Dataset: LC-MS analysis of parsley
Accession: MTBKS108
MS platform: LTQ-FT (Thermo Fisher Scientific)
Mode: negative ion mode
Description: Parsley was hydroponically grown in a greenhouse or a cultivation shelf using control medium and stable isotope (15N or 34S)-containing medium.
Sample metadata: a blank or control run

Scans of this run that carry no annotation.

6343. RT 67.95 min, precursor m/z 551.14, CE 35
strong (>30%): 219.85 455.27
medium (5-30%): 164.83 201.95 202.94 221.00 240.00 454.62 467.02 471.37 505.68 506.94 515.37 522.35 531.40 532.61 533.48 542.26
weak (<5%): 492.99 497.17

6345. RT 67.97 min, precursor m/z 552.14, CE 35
strong (>30%): 221.86 456.23
medium (5-30%): 203.81 219.94 454.24 506.17 513.99 516.47
weak (<5%): 337.92 514.59 524.63 534.55 542.92

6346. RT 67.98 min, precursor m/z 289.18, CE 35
strong (>30%): 271.19

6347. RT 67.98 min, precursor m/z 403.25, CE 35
strong (>30%): 339.31 357.10 385.17
medium (5-30%): 163.04 273.46 289.15 347.24 357.79 359.27 367.62 385.98 387.42
weak (<5%): 213.20 307.57

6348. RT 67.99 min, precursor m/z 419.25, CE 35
strong (>30%): 355.30 373.21
medium (5-30%): 278.33 337.30 360.72 375.40 377.19 381.28 384.13 401.28
weak (<5%): 372.61 402.18 404.17

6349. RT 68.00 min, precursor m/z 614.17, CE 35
strong (>30%): 270.17 307.16 315.90 518.45 550.31 558.29 570.58 577.53 578.61 595.49 596.98 613.77
medium (5-30%): 293.29 412.21 506.40 526.64 540.15 551.25 555.11 594.56 598.96 611.51

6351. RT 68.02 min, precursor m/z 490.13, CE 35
strong (>30%): 454.25
weak (<5%): 453.63

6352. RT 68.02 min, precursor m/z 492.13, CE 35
strong (>30%): 454.29 455.27 456.27
medium (5-30%): 445.41

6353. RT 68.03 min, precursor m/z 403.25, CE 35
strong (>30%): 339.33 357.17 385.39
medium (5-30%): 217.23 289.09 307.00 310.96 335.22 359.08 367.19 384.50 396.34
weak (<5%): 261.19 291.32 340.72 368.17

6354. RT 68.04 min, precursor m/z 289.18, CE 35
strong (>30%): 271.22

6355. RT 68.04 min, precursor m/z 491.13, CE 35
strong (>30%): 454.25 455.25
medium (5-30%): 445.53

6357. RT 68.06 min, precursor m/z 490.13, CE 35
strong (>30%): 454.25

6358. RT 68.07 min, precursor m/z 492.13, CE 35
strong (>30%): 454.20 455.34 456.33
medium (5-30%): 445.43
weak (<5%): 446.29

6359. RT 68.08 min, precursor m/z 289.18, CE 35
strong (>30%): 271.21

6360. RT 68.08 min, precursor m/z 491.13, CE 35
strong (>30%): 454.20
medium (5-30%): 445.47 455.22

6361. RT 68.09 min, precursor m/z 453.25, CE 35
strong (>30%): 407.42
medium (5-30%): 200.81 435.10
weak (<5%): 417.32

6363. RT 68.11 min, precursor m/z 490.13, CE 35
strong (>30%): 454.26

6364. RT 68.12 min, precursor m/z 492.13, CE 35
strong (>30%): 454.26 456.33
medium (5-30%): 445.38 455.24
weak (<5%): 446.22

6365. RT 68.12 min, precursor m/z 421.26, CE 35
strong (>30%): 325.38 357.33 375.22
medium (5-30%): 305.23 339.36 341.37 343.42 352.96 374.62 376.19 377.04 386.22 390.44 393.99 403.18 404.00
weak (<5%): 163.02 385.03

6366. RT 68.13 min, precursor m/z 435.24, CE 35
strong (>30%): 339.28 353.10 389.07 400.39
medium (5-30%): 148.23 200.28 212.95 241.29 253.06 267.21 335.21 354.84 361.27 371.46 373.38 383.30 398.40 399.59 408.80 416.32 417.19 418.11

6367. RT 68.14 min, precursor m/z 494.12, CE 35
strong (>30%): 456.20 457.20 458.28
medium (5-30%): 447.74 455.18 476.07

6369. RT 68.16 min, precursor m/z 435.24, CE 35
strong (>30%): 338.74 389.19 399.40 400.29 417.08
medium (5-30%): 217.07 255.00 293.07 293.84 304.84 321.31 335.31 339.40 341.40 352.84 353.58 361.25 373.40 387.23 391.91 415.06 417.75

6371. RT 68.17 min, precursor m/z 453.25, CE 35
strong (>30%): 407.33
medium (5-30%): 200.89 409.05 434.88
weak (<5%): 417.33 439.17

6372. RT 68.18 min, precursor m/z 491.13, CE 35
strong (>30%): 454.20 455.26
medium (5-30%): 445.44

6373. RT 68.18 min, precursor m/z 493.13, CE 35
strong (>30%): 454.26 455.37 456.27 457.34
medium (5-30%): 446.61

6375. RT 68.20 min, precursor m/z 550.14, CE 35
strong (>30%): 201.94 219.85 454.24 514.28
medium (5-30%): 503.97
weak (<5%): 413.96 522.22 533.11 541.73

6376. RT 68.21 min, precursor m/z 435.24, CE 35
strong (>30%): 371.51 389.17 416.99
medium (5-30%): 237.30 273.29 275.40 298.98 339.24 343.01 343.94 350.44 353.29 360.73 361.39 369.84 377.20 391.37 397.35 399.14 400.47 415.31 418.35

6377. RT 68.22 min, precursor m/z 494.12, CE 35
strong (>30%): 455.27 456.35 457.33 458.22
medium (5-30%): 447.30 448.17 475.79

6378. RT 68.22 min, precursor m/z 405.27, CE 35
strong (>30%): 311.00 361.17 389.22
medium (5-30%): 292.94 312.02 343.31 362.97 390.16
weak (<5%): 293.96

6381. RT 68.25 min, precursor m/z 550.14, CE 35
strong (>30%): 219.86 454.23
medium (5-30%): 201.87 504.08 514.27 532.10 533.47

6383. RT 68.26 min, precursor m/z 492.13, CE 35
strong (>30%): 455.27 456.30 457.31 458.24
medium (5-30%): 475.68
weak (<5%): 447.84

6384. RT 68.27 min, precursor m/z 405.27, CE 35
strong (>30%): 310.99 343.33 361.26 389.32
medium (5-30%): 292.82 312.02 381.21 390.07
weak (<5%): 325.46 363.12

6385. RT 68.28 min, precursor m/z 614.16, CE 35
strong (>30%): 469.43 487.08 568.20 569.06 599.56
medium (5-30%): 297.91 377.74 384.10 495.44 519.35 536.69 546.44 552.11 559.39 569.83 584.88 586.96 591.14 595.75 596.89 598.94

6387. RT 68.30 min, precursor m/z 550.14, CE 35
strong (>30%): 219.82 454.34 514.35
medium (5-30%): 201.88 513.73

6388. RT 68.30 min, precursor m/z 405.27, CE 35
strong (>30%): 359.29
medium (5-30%): 341.27 387.09

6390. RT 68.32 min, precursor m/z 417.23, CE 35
strong (>30%): 353.26 371.18 399.14
medium (5-30%): 335.17 337.38 348.98 355.43 373.19 373.97 380.40 381.20 389.79
weak (<5%): 331.17 360.96 372.09

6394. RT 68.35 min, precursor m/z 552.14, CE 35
strong (>30%): 221.88 456.29
medium (5-30%): 203.79 219.79 506.01 514.31 515.54 516.37 533.75

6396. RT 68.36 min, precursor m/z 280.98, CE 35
strong (>30%): 237.04 263.07 265.14
medium (5-30%): 209.28 223.04 235.00 239.42
weak (<5%): 205.19

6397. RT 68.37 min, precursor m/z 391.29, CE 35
strong (>30%): 345.19 373.19
medium (5-30%): 316.50 327.31 347.45 353.28 355.23 357.31 373.90
weak (<5%): 337.08

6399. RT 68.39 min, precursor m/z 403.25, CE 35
strong (>30%): 339.31 357.18
medium (5-30%): 205.11 249.18 288.99 306.88 343.71 359.26 384.58 385.22
weak (<5%): 233.16 387.35 397.64

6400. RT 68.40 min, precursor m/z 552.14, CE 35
strong (>30%): 221.81 456.34
medium (5-30%): 203.91 219.89 454.94 508.39 514.47 516.28 533.72 534.50
weak (<5%): 535.25 543.14

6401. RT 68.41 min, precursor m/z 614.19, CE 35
strong (>30%): 296.90 477.09 514.68 518.12 528.85 549.16 549.82 552.72 568.28 578.57 583.81 586.36 593.58 597.49
medium (5-30%): 180.04 500.01 529.75 545.87 567.07 568.95 570.27 591.41

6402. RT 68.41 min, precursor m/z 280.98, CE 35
strong (>30%): 237.08 263.05
medium (5-30%): 234.93 239.32 265.18 280.68
weak (<5%): 161.07

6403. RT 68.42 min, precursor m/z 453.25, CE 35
strong (>30%): 407.42
medium (5-30%): 200.74 435.09
weak (<5%): 382.27

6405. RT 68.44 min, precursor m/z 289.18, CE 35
strong (>30%): 271.19

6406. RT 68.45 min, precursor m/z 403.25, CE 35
strong (>30%): 339.25 357.10 385.29
medium (5-30%): 215.05 261.12 289.03 335.38 394.49 396.22
weak (<5%): 257.38 367.38 387.58

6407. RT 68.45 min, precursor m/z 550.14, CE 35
strong (>30%): 221.85 456.29
medium (5-30%): 203.75 454.21 455.53 506.12 514.37 515.24 516.12 533.71 534.52

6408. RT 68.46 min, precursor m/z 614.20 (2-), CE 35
strong (>30%): 540.43 552.11 596.18 605.58
medium (5-30%): 281.71 311.54 402.57 422.23 455.41 458.17 501.96 507.20 518.36 523.82 530.13 545.70 548.80 559.85 568.22 570.17 578.31 591.77

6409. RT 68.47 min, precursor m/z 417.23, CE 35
strong (>30%): 353.33 371.19 399.13
medium (5-30%): 200.96 255.11 260.94 289.07 339.16 343.88 349.07 373.05 379.27 381.09 411.29
weak (<5%): 330.57

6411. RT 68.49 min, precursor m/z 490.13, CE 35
strong (>30%): 454.30

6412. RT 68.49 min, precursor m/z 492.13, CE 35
strong (>30%): 454.25 455.32 456.30
medium (5-30%): 445.52

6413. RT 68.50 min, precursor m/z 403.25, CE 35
strong (>30%): 339.36 357.07
medium (5-30%): 299.16 325.46 357.77 359.12 385.36 398.36
weak (<5%): 365.17 387.44

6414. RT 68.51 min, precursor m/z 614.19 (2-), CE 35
strong (>30%): 466.67 567.67 585.12 594.82 595.58
medium (5-30%): 235.96 409.31 511.47 516.63 545.54 546.21 551.38 559.16 568.34 570.67 573.96 577.74 579.26 598.68 613.94

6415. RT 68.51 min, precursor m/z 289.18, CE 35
strong (>30%): 271.29

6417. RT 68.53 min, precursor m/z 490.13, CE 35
strong (>30%): 454.23

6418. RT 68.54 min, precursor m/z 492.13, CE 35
strong (>30%): 454.26 455.30 456.25
medium (5-30%): 445.41

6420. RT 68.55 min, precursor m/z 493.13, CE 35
strong (>30%): 454.22 456.24 457.23
medium (5-30%): 446.64 455.34
weak (<5%): 474.88

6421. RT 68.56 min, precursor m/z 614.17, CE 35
strong (>30%): 282.16 427.80 477.94 498.04 540.01 557.58 567.94 570.23 577.98 579.18 596.17 597.04
medium (5-30%): 223.80 315.46 468.04 501.57 558.55 573.42 584.50

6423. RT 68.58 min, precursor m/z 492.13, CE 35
strong (>30%): 454.30 455.36 456.33
medium (5-30%): 445.43

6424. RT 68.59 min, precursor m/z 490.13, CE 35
strong (>30%): 454.20

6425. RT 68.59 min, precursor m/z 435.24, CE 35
strong (>30%): 353.33 371.38 389.03 399.22
medium (5-30%): 162.81 182.95 289.43 295.31 309.33 310.83 313.58 315.83 321.15 339.37 355.43 400.13 412.89 417.09 419.36
weak (<5%): 165.84 337.16 415.16

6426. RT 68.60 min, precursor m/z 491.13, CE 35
strong (>30%): 454.25 455.30
medium (5-30%): 445.49 453.55

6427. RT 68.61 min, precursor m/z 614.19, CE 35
strong (>30%): 522.50 552.08 567.98 579.38 595.98 597.44 605.73
medium (5-30%): 203.08 281.80 309.38 412.29 434.69 454.54 482.23 511.27 526.54 531.30 538.60 569.03 570.78 575.61 578.17
